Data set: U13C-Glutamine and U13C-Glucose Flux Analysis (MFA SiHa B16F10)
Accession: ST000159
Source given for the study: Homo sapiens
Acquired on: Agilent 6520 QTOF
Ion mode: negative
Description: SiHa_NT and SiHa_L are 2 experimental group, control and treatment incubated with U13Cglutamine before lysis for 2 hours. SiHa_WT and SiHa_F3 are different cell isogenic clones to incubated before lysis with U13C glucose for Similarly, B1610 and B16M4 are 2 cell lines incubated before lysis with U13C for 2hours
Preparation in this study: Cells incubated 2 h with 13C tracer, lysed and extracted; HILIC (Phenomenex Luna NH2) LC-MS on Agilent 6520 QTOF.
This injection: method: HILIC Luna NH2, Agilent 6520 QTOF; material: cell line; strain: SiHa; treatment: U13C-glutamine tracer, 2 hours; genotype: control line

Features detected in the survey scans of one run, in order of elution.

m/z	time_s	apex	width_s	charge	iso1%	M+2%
215.041	606	1.6e3	7	-	-	-
453.180	606	1.5e3	16	-	-	-
459.201	606	1.2e3	11	-	-	-
303.073	607	1.0e3	12	-	-	-
392.070	608	1.7e3	15	-	-	-
345.113	608	1.7e3	13	-	-	-
283.264	609	2.8e3	111	-	-	-
345.118	609	1.7e3	10	-	-	-
237.090	609	1.1e3	31	-	-	-
164.039	610	2.3e3	25	-	-	-
137.036	610	2.1e3	34	-	-	-
157.122	610	1.4e3	73	-	-	-
804.606	611	1.5e3	55	1	59	53
281.096	611	1.5e3	20	-	-	-
211.073	611	1.3e3	34	-	-	-
332.069	611	1.2e3	7	-	-	-
395.154	611	1.2e3	15	-	-	-
352.160	612	2.0e3	16	-	-	-
134.048	612	1.4e3	21	-	-	-
240.084	612	1.0e3	11	-	-	-
309.114	613	1.6e3	22	-	-	-
347.141	614	1.5e3	14	-	-	-
227.202	614	1.2e3	53	-	-	-
316.116	614	1.2e3	7	-	-	-
176.982	614	1.0e3	14	-	-	-
193.053	615	2.2e3	41	-	-	-
144.065	615	1.6e3	22	-	-	-
116.961	616	1.0e3	10	-	-	-
309.110	617	1.7e3	17	-	-	-
287.645	617	1.5e3	18	-	-	-
818.587	619	1.1e3	69	1	51	-
392.074	620	1.4e3	14	-	-	-
154.002	620	1.1e3	15	-	-	-
168.077	620	1.0e3	29	-	-	-
365.153	621	1.3e3	14	1	41	-
331.108	622	1.7e3	12	-	-	-
443.131	622	1.3e3	13	-	-	-
217.085	622	1.1e3	17	-	-	-
271.098	623	3.2e3	86	-	-	-
215.043	624	2.0e3	24	-	-	-
289.063	624	1.3e3	15	-	-	-
173.054	625	1.3e3	11	-	-	-
192.019	626	1.3e3	22	-	-	-
336.896	626	1.1e3	21	-	-	-
116.035	627	3.0e3	23	-	-	-
331.112	627	1.6e3	13	-	-	-
176.985	627	1.4e3	24	-	-	-
288.069	627	1.1e3	20	-	-	-
172.059	628	1.1e3	11	-	-	-
816.577	628	1.0e3	60	1	48	-
211.076	628	1.0e3	17	-	-	-
116.069	629	1.7e3	29	-	-	-
208.069	629	1.6e3	26	-	-	-
365.157	629	1.1e3	5	-	-	-
140.012	630	1.5e3	22	-	-	-
289.058	630	1.3e3	8	-	-	-
74.025	631	3.2e3	17	-	-	-
217.082	633	1.3e3	12	-	-	-
331.102	633	1.1e3	10	-	-	-
215.038	634	1.6e3	9	-	-	-
842.591	634	1.1e3	54	-	-	-
261.055	635	1.2e3	4	-	-	-
148.050	635	1.1e3	13	-	-	-
272.117	636	2.9e3	23	2	33	-
443.134	636	1.4e3	27	-	-	-
276.052	636	1.0e3	15	-	-	-
203.067	637	2.2e3	18	-	-	-
254.961	637	1.1e3	9	-	-	-
253.021	637	1.1e3	13	-	-	-
275.106	638	1.3e3	52	-	-	-
331.266	638	1.2e3	57	-	-	-
222.100	639	2.5e3	20	-	-	-
192.076	639	1.4e3	11	-	-	-
274.052	640	1.6e3	28	-	-	-
325.029	642	1.9e3	36	-	-	-
137.034	642	1.0e3	31	-	-	-
187.072	643	2.1e3	17	-	-	-
336.899	643	1.6e3	27	-	-	-
285.099	644	2.9e3	116	1	22	-
261.057	644	1.4e3	17	-	-	-
174.063	644	1.3e3	35	-	-	-
210.929	645	1.9e3	31	-	-	-
274.053	645	1.6e3	19	-	-	-
173.957	646	3.1e3	76	-	-	-
211.071	646	1.1e3	16	-	-	-
239.004	647	1.9e3	13	-	-	-
285.046	647	1.1e3	29	-	-	-
253.017	647	1.1e3	5	-	-	-
449.290	648	1.3e3	17	-	-	-
248.047	648	1.0e3	20	-	-	-
196.073	650	1.9e3	14	-	-	-
233.048	650	1.3e3	9	-	-	-
345.093	651	1.9e3	40	-	-	-
196.071	651	1.5e3	18	-	-	-
310.901	651	1.1e3	21	-	-	-
327.024	652	1.1e3	13	-	-	-
174.955	653	2.3e3	73	-	-	-
292.891	653	1.9e3	62	-	-	-
286.911	653	1.8e3	33	1	27	54
288.065	653	1.1e3	7	-	-	-
192.071	654	1.3e3	24	-	-	-
275.108	654	1.3e3	29	-	-	-
233.923	654	1.0e3	49	-	-	-
253.022	655	1.1e3	10	-	-	-
232.074	655	1.0e3	6	-	-	-
146.043	656	1.8e3	6	-	-	-
291.101	657	1.1e3	10	-	-	-
286.908	658	1.4e3	21	-	-	-
233.045	659	1.6e3	28	-	-	-
172.062	659	1.3e3	72	-	-	-
211.075	659	1.0e3	26	-	-	-
174.061	661	1.3e3	22	-	-	-
230.921	661	1.1e3	19	-	-	-
314.927	662	1.4e3	24	-	-	-
138.942	662	1.3e3	31	-	-	-
134.974	662	1.2e3	28	-	-	-
265.145	662	1.0e3	11	-	-	-
152.938	662	1.0e3	41	-	-	-
122.967	663	1.6e3	22	-	-	-
134.971	663	1.2e3	17	-	-	-
465.164	663	1.1e3	14	-	-	-
374.891	664	1.0e3	15	-	-	-
254.906	665	2.1e3	39	-	-	-
228.932	665	1.7e3	15	-	-	-
334.895	665	1.0e3	22	-	-	-
146.035	666	1.4e3	10	-	-	-
275.105	666	1.2e3	17	-	-	-
294.902	667	2.0e3	22	-	-	-
227.200	667	1.0e3	16	-	-	-
234.927	667	1.0e3	18	-	-	-
236.066	667	1.0e3	33	-	-	-
156.951	668	2.5e3	27	-	-	-
336.960	668	1.7e3	8	-	-	-
177.985	668	1.6e3	7	-	-	-
465.171	668	1.2e3	13	-	-	-
352.861	669	1.1e3	22	-	-	-
238.959	669	1.1e3	11	-	-	-
222.931	669	1.0e3	12	-	-	-
98.952	670	1.4e3	25	-	-	-
436.867	670	1.4e3	26	-	-	-
336.907	672	2.4e3	37	-	-	-
270.938	672	2.0e3	12	-	-	-
118.049	672	1.5e3	7	-	-	-
146.028	673	1.8e3	93	-	-	-
336.956	673	1.6e3	18	-	-	-
228.930	674	1.4e3	14	-	-	-
310.921	674	1.2e3	13	-	-	-
289.064	675	1.7e3	54	-	-	-
304.937	675	1.3e3	46	-	-	-
258.929	675	1.1e3	6	-	-	-
257.047	676	2.5e3	53	-	-	-
265.147	676	1.3e3	41	-	-	-
339.046	680	1.2e3	14	-	-	-
628.882	680	1.1e3	6	-	-	-
258.049	680	1.0e3	30	-	-	-
478.967	681	1.1e3	12	-	-	-
336.959	683	1.8e3	34	-	-	-
177.985	683	1.4e3	16	-	-	-
329.985	684	1.3e3	12	-	-	-
418.908	685	2.1e3	9	-	-	-
157.123	685	1.5e3	55	-	-	-
386.936	685	1.4e3	12	-	-	-
232.078	685	1.4e3	35	-	-	-
334.133	685	1.2e3	16	-	-	-
215.033	686	2.6e3	23	-	-	-
310.930	686	1.1e3	20	-	-	-
628.877	687	1.4e3	6	-	-	-
522.929	688	2.8e3	14	-	-	-
358.889	688	2.3e3	11	-	-	-
373.012	689	1.1e3	9	-	-	-
442.135	690	1.5e3	66	-	-	-
179.056	690	1.3e3	41	-	-	-
217.030	690	1.1e3	31	-	-	-
247.985	691	1.3e3	11	-	-	-
734.854	691	1.1e3	11	-	-	-
443.130	692	1.8e3	26	-	-	-
544.910	692	1.8e3	13	-	-	-
738.994	692	1.1e3	11	-	-	-
652.865	692	1.1e3	23	-	-	-
193.057	693	2.0e3	11	-	-	-
604.927	693	1.7e3	20	-	-	-
380.929	693	1.4e3	30	-	-	-
302.950	693	1.4e3	17	-	-	-
330.995	694	1.5e3	60	-	-	-
183.005	694	1.2e3	38	-	-	-
396.964	696	1.7e3	19	-	-	-
468.940	696	1.6e3	75	-	-	-
792.883	696	1.2e3	17	-	-	-
392.937	696	1.1e3	33	-	-	-
466.951	697	1.3e3	55	-	-	-
546.899	697	1.2e3	17	-	-	-
664.862	697	1.1e3	37	-	-	-
682.815	697	1.1e3	19	-	-	-
192.070	697	1.0e3	10	-	-	-
528.951	697	9.8e2	20	-	-	-
682.825	698	1.2e3	37	-	-	-
446.956	699	1.3e3	30	-	-	-
540.862	699	1.2e3	9	-	-	-
500.906	699	1.1e3	12	-	-	-
526.976	700	2.0e3	48	-	-	-
99.006	700	1.8e3	112	-	-	-
386.939	700	1.4e3	49	-	-	-
329.985	700	1.4e3	10	-	-	-
704.846	700	1.4e3	7	-	-	-
334.129	700	1.3e3	10	-	-	-
380.929	700	1.1e3	12	-	-	-
650.878	700	1.1e3	10	-	-	-
292.892	701	1.1e3	22	-	-	-
259.111	702	1.7e3	21	-	-	-
465.174	702	1.6e3	50	1	38	-
406.158	702	1.6e3	74	-	-	-
552.033	702	1.6e3	32	-	-	-
320.968	702	1.3e3	16	-	-	-
59.085	702	1.2e3	91	-	-	-
982.994	702	1.0e3	8	-	-	-
544.918	703	2.3e3	62	-	-	-
235.181	703	1.7e3	68	-	-	-
680.954	703	1.6e3	30	-	-	-
451.160	703	1.3e3	39	-	-	-
711.875	703	9.9e2	26	-	-	-
710.883	704	1.9e3	55	-	-	-
983.005	704	1.2e3	20	-	-	-
494.996	704	1.1e3	55	-	-	-
633.031	705	3.0e3	37	-	-	-
225.098	705	2.5e3	33	-	-	-
710.894	705	1.7e3	18	-	-	-
384.956	705	1.4e3	7	-	-	-
546.907	705	1.3e3	20	-	-	-
120.035	705	1.2e3	26	-	-	-
493.992	706	1.9e3	58	-	-	-
626.908	706	1.7e3	43	-	-	-
60.018	706	1.3e3	80	-	-	-
774.964	706	1.1e3	24	-	-	-
418.910	707	1.9e3	66	-	-	-
586.997	708	2.3e3	40	1	25	-
396.964	709	1.6e3	42	-	-	-
715.035	709	1.4e3	24	-	-	-
732.873	709	1.1e3	47	-	-	-
568.878	709	1.0e3	8	-	-	-
271.099	710	3.2e3	57	1	20	-
806.988	710	1.5e3	40	-	-	-
118.969	710	1.3e3	63	-	-	-
734.868	710	1.2e3	41	-	-	-
291.007	710	1.1e3	56	-	-	-
604.930	711	2.5e3	37	-	-	-
444.973	711	2.3e3	62	-	-	-
598.950	711	2.0e3	63	-	-	-
792.892	711	1.7e3	34	-	-	-
738.992	711	1.6e3	21	-	-	-
599.234	711	1.4e3	57	-	-	-
523.939	711	1.0e3	20	-	-	-
143.021	712	2.6e3	75	-	-	-
373.009	712	1.5e3	49	-	-	-
704.855	712	1.2e3	14	-	-	-
686.913	713	1.3e3	27	-	-	-
257.049	714	2.0e3	11	-	-	-
591.003	714	1.3e3	10	-	-	-
196.054	714	9.9e2	9	-	-	-
177.984	715	2.1e3	109	-	-	-
462.922	715	1.9e3	52	-	-	-
418.961	715	1.5e3	41	-	-	-
478.968	715	1.2e3	38	-	-	-
582.879	715	9.8e2	11	-	-	-
428.019	716	1.5e3	40	-	-	-
696.978	716	1.3e3	34	-	-	-
275.104	716	1.0e3	40	-	-	-
413.000	717	1.4e3	7	-	-	-
568.881	717	1.3e3	17	-	-	-
320.972	717	1.1e3	13	-	-	-
334.136	717	1.0e3	10	-	-	-
652.869	717	9.9e2	17	-	-	-
224.021	718	1.7e3	52	-	-	-
258.927	718	1.1e3	25	-	-	-
600.852	718	1.1e3	10	-	-	-
614.983	719	2.6e3	53	-	-	-
706.839	719	1.4e3	32	-	-	-
556.928	719	1.2e3	15	-	-	-
528.956	719	1.1e3	5	-	-	-
500.911	719	1.0e3	12	-	-	-
708.883	720	1.1e3	33	-	-	-
622.862	720	1.1e3	4	-	-	-
441.942	720	1.0e3	19	-	-	-
628.881	721	1.8e3	25	1	44	-
550.939	721	1.4e3	41	-	-	-
874.887	721	1.0e3	41	-	-	-
451.982	722	1.5e3	13	-	-	-
446.955	722	1.0e3	26	-	-	-
248.978	723	2.0e3	8	-	-	-
289.067	723	1.3e3	12	-	-	-
217.028	723	1.1e3	12	-	-	-
590.998	723	1.1e3	7	-	-	-
734.857	723	1.0e3	21	-	-	-
232.924	724	2.5e3	7	-	-	-
622.875	724	1.1e3	5	-	-	-
337.110	727	1.7e3	47	-	-	-
314.956	727	1.2e3	21	-	-	-
120.031	728	1.1e3	18	-	-	-
522.939	729	3.0e3	5	-	-	-
235.178	729	1.3e3	7	-	-	-
706.829	729	1.2e3	18	-	-	-
359.097	730	1.3e3	18	-	-	-
384.952	731	1.5e3	72	-	-	-
380.928	731	1.4e3	63	-	-	-
265.148	731	1.3e3	91	-	-	-
622.858	731	1.3e3	7	-	-	-
650.875	731	1.2e3	22	-	-	-
131.083	732	3.1e3	77	-	-	-
215.033	732	2.2e3	32	-	-	-
516.949	733	2.8e3	79	-	-	-
419.111	733	1.4e3	38	-	-	-
556.942	733	1.2e3	6	-	-	-
652.857	733	1.1e3	27	-	-	-
522.934	734	2.4e3	11	-	-	-
224.020	734	1.1e3	6	-	-	-
443.126	735	1.6e3	32	-	-	-
289.064	735	1.4e3	5	-	-	-
174.107	735	1.0e3	22	-	-	-
464.904	736	1.4e3	28	-	-	-
118.050	736	1.3e3	26	-	-	-
277.091	737	1.6e3	22	-	-	-
446.961	737	1.3e3	5	-	-	-
174.058	737	1.2e3	46	-	-	-
258.986	738	3.3e3	127	-	-	-
329.987	738	2.0e3	86	-	-	-
183.006	738	1.4e3	74	-	-	-
359.094	738	1.3e3	25	-	-	-
331.267	738	1.1e3	36	-	-	-
428.019	738	9.8e2	16	-	-	-
422.995	739	2.1e3	24	-	-	-
444.966	739	1.3e3	9	-	-	-
320.968	739	1.2e3	18	-	-	-
568.881	739	1.2e3	12	-	-	-
224.023	739	1.1e3	8	-	-	-
359.942	739	9.9e2	47	-	-	-
656.993	740	1.2e3	8	-	-	-
291.099	740	1.0e3	47	-	-	-
247.984	741	1.6e3	68	-	-	-
462.921	741	1.6e3	7	-	-	-
468.935	741	1.2e3	25	-	-	-
442.134	742	1.0e3	9	-	-	-
474.939	743	1.6e3	66	-	-	-
546.895	743	1.4e3	28	-	-	-
211.080	743	1.2e3	15	-	-	-
440.932	744	2.9e3	11	-	-	-
292.891	744	1.4e3	50	-	-	-
224.018	744	1.1e3	17	-	-	-
544.906	745	1.4e3	17	-	-	-
384.948	745	1.1e3	24	-	-	-
464.897	746	1.4e3	23	-	-	-
652.848	746	1.0e3	13	-	-	-
150.079	747	1.1e3	27	-	-	-
462.915	748	1.2e3	11	-	-	-
234.923	748	1.0e3	19	-	-	-
336.960	749	1.7e3	53	-	-	-
546.879	749	1.1e3	5	-	-	-
287.974	749	1.0e3	7	-	-	-
233.924	749	9.9e2	40	-	-	-
336.906	750	2.0e3	13	-	-	-
392.937	751	2.1e3	54	-	-	-
253.022	751	1.3e3	47	-	-	-
271.101	752	1.8e3	17	-	-	-
358.890	752	1.8e3	8	-	-	-
330.995	752	9.9e2	20	-	-	-
277.090	753	1.6e3	9	-	-	-
178.982	753	1.4e3	52	-	-	-
376.904	754	1.8e3	54	-	-	-
289.064	754	1.4e3	30	-	-	-
178.058	754	1.4e3	65	-	-	-
304.935	754	1.3e3	60	-	-	-
612.803	754	1.0e3	13	-	-	-
444.970	756	1.1e3	7	-	-	-
233.044	756	1.0e3	8	-	-	-
287.048	757	2.4e3	21	-	-	-
406.156	757	1.3e3	51	-	-	-
174.105	758	1.2e3	41	-	-	-
512.830	758	1.1e3	6	-	-	-
94.981	759	2.5e3	126	-	-	-
340.992	759	2.1e3	13	-	-	-
255.231	759	1.9e3	8	-	-	-
257.046	760	2.0e3	69	-	-	-
474.936	760	1.0e3	7	-	-	-
302.949	761	1.6e3	76	-	-	-
594.790	761	1.3e3	18	-	-	-
612.793	761	1.1e3	13	-	-	-
534.813	762	1.2e3	47	-	-	-
411.988	762	1.1e3	15	-	-	-
238.958	763	1.7e3	40	-	-	-
280.968	765	3.2e3	31	-	-	-
271.100	765	1.6e3	10	-	-	-
230.926	765	1.1e3	6	-	-	-
540.836	765	1.1e3	10	-	-	-
506.826	765	1.0e3	9	-	-	-
258.925	766	1.0e3	15	-	-	-
506.835	767	1.1e3	14	-	-	-
233.048	767	1.0e3	35	-	-	-
418.903	768	1.1e3	9	-	-	-
178.981	769	1.5e3	43	-	-	-
824.725	769	1.1e3	51	-	-	-
436.862	769	1.0e3	41	-	-	-
255.233	770	2.0e3	30	-	-	-
